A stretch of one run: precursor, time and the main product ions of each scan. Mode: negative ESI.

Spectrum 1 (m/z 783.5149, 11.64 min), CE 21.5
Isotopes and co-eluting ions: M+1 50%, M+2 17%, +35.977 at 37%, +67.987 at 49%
163.0325 <1.000>
737.5094 <0.141>
696.4658 <0.038>
219.2509 <0.036>
84.0649 <0.022>
441.4885 <0.021>
374.1713 <0.021>

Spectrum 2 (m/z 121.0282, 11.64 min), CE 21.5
121.0282 <1.000>
70.0659 <0.242>
70.0617 <0.078>
94.0285 <0.048>
118.1551 <0.031>

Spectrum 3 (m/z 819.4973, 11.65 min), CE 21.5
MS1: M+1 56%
819.5023 <1.000>
277.2176 <0.269>
241.0114 <0.060>
91.0587 <0.057>
377.2098 <0.054>
539.2628 <0.043>
163.0327 <0.033>
125.0960 <0.028>
241.2171 <0.024>
279.2323 <0.023>
253.0929 <0.020>
158.9742 <0.017>
364.0318 <0.016>
575.7824 <0.016>
501.7520 <0.015>
93.9897 <0.015>

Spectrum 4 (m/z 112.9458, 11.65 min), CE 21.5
68.9942 <1.000>

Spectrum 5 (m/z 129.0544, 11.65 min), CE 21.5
99.9242 <1.000>
85.0278 <0.596>
129.0543 <0.369>
120.9900 <0.151>

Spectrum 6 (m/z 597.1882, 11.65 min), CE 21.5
158.9744 <1.000>
163.0326 <0.831>
115.9193 <0.475>
569.4141 <0.268>
100.9321 <0.179>
112.9843 <0.149>
147.0555 <0.080>
581.8693 <0.047>

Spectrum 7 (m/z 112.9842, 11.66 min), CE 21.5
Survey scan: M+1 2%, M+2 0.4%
68.9942 <1.000>
112.9842 <0.096>

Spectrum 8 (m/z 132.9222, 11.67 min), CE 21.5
115.9193 <1.000>
132.9222 <0.179>
100.9321 <0.085>
116.9196 <0.043>

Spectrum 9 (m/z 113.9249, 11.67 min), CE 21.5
113.9249 <1.000>
68.9942 <0.350>
69.9976 <0.258>
97.9299 <0.112>
59.0486 <0.009>

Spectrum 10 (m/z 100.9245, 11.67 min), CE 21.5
100.9246 <1.000>
83.9292 <0.021>

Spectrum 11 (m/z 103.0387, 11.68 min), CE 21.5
57.0331 <1.000>
100.9245 <0.398>
103.0385 <0.255>
99.9243 <0.225>
59.0487 <0.218>

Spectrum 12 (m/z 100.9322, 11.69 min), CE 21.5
100.9321 <1.000>
99.9243 <0.257>
100.9246 <0.222>
100.9665 <0.008>

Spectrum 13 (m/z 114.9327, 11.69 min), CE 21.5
114.9327 <1.000>
99.9243 <0.779>
68.9942 <0.167>
97.9300 <0.126>

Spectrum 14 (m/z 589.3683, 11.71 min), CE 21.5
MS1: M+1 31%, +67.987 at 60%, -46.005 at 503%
543.3630 <1.000>
442.7515 <0.313>
346.6930 <0.292>
166.1632 <0.255>

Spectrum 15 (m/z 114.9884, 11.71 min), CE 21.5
99.9243 <1.000>
68.9942 <0.152>
97.9300 <0.097>
71.0560 <0.039>
71.0599 <0.023>
114.9889 <0.021>

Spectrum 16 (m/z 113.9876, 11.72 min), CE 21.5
68.9942 <1.000>
69.9976 <0.939>
97.9298 <0.338>
113.9877 <0.195>
59.0487 <0.042>
70.0283 <0.023>
57.0331 <0.021>

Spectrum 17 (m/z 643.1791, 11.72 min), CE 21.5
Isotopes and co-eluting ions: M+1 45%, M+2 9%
158.9745 <1.000>
115.9194 <0.464>
100.9322 <0.184>
597.4099 <0.073>
246.9632 <0.035>
529.4565 <0.025>
153.1635 <0.022>
208.9390 <0.022>
277.9348 <0.022>
66.0551 <0.021>
50.0357 <0.020>

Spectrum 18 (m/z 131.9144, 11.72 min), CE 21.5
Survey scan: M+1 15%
115.9193 <1.000>
100.9322 <0.073>
99.9243 <0.070>

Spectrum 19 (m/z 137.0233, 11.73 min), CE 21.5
93.0331 <1.000>
137.0231 <0.988>
108.0201 <0.124>
75.9947 <0.087>
80.1079 <0.083>

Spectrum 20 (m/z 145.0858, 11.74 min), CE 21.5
115.9193 <1.000>
100.9322 <0.644>
116.9194 <0.092>
101.9324 <0.071>
99.9244 <0.052>
116.9272 <0.045>
71.0542 <0.027>
101.0594 <0.026>
145.0857 <0.023>
71.0589 <0.020>

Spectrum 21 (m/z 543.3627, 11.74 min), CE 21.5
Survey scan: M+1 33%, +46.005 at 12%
543.3625 <1.000>
163.0326 <0.466>
245.0751 <0.238>
515.3685 <0.125>
70.0573 <0.078>
525.3543 <0.072>
162.0246 <0.050>
147.0555 <0.039>
70.0531 <0.024>
273.0710 <0.015>
439.8191 <0.014>
245.0493 <0.013>
413.7262 <0.012>
222.0323 <0.011>
66.9651 <0.010>

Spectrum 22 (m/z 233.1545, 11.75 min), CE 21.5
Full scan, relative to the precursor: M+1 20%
233.1542 <1.000>
80.9347 <0.011>
188.9422 <0.009>
186.1991 <0.009>
85.0159 <0.009>
105.1142 <0.008>

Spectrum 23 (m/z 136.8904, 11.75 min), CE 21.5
136.8906 <1.000>
93.0330 <0.249>
70.0305 <0.150>
70.0347 <0.040>
63.0406 <0.017>
111.0435 <0.016>
56.0656 <0.015>

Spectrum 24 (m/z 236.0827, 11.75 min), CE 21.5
178.0401 <1.000>
176.0241 <0.932>
103.9189 <0.378>
91.9299 <0.272>
174.0087 <0.236>
236.0832 <0.209>
190.9279 <0.136>
145.9299 <0.131>
74.0015 <0.102>
160.8865 <0.099>
135.1810 <0.097>

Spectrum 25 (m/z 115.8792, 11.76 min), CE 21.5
99.9243 <1.000>
70.9119 <0.084>
115.8768 <0.052>

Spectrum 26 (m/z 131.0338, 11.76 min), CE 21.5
113.9249 <1.000>
99.9243 <0.289>
87.0438 <0.216>
131.0338 <0.122>
85.0645 <0.104>
98.9374 <0.044>

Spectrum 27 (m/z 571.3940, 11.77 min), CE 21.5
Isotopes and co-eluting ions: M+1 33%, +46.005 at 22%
571.3939 <1.000>
163.0326 <0.200>
543.3957 <0.109>
70.9130 <0.081>
70.9088 <0.043>
98.1320 <0.024>
132.1749 <0.022>
79.0909 <0.021>
60.0590 <0.020>

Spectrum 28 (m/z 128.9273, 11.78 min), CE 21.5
99.9242 <1.000>
85.0280 <0.662>

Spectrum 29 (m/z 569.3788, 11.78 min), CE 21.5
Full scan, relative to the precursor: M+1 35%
569.3776 <1.000>
163.0326 <0.572>
245.0759 <0.159>
541.3806 <0.142>
551.3655 <0.086>
147.0548 <0.073>
127.8719 <0.057>
555.0510 <0.054>
404.0477 <0.052>

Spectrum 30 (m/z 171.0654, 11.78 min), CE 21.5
127.0753 <1.000>
171.0655 <0.707>
57.9367 <0.130>
142.1563 <0.111>

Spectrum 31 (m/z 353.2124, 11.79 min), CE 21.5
353.2125 <1.000>
70.2874 <0.273>
70.2834 <0.059>
80.9810 <0.035>
78.6683 <0.034>
128.3698 <0.033>
85.7704 <0.032>
86.1618 <0.032>

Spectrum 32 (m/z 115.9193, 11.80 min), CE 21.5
115.9193 <1.000>
99.9243 <0.105>

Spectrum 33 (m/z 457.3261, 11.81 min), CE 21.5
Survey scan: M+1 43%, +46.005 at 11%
457.3257 <1.000>
163.0324 <0.261>
429.3301 <0.146>
147.0554 <0.032>
162.0251 <0.022>
219.0858 <0.016>
219.1049 <0.010>
159.0550 <0.010>
297.3470 <0.009>
76.0686 <0.007>
144.0197 <0.007>
80.8840 <0.006>
57.0810 <0.006>

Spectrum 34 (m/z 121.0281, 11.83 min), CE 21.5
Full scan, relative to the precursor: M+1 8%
121.0282 <1.000>
94.0285 <0.040>
117.0689 <0.026>

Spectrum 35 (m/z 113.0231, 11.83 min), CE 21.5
68.9942 <1.000>

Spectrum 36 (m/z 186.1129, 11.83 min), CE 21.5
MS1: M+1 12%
186.1127 <1.000>
125.0959 <0.592>
158.8920 <0.193>
142.8972 <0.143>
127.9974 <0.045>

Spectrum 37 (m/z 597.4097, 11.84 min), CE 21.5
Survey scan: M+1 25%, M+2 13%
597.4093 <1.000>
158.9746 <0.334>
163.0326 <0.237>
115.9195 <0.176>
70.9106 <0.138>
569.4152 <0.099>
100.9321 <0.060>
112.9843 <0.049>
226.8414 <0.033>
429.8620 <0.032>
355.1339 <0.027>
147.0555 <0.027>
184.1323 <0.027>

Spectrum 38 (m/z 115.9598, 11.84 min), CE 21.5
99.9243 <1.000>
115.9600 <0.064>

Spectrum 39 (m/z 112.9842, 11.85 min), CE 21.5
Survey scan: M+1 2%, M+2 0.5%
68.9942 <1.000>
112.9842 <0.100>

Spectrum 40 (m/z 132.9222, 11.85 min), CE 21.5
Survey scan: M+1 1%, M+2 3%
115.9194 <1.000>
132.9222 <0.197>
100.9322 <0.078>
116.9196 <0.047>

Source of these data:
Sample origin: Solanum lycopersicum
Instrument: Thermo Q Exactive Plus Orbitrap
This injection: extract: isopropanol/chloroform/methanol lipid extraction; material: roots; strain: Moneymaker; method: C30 reversed phase, negative mode; treatment: control (no waterlogging); chromatography: Reversed phase; Thermo Accucore C30 (150 x 2.1mm,2.6um)
Study: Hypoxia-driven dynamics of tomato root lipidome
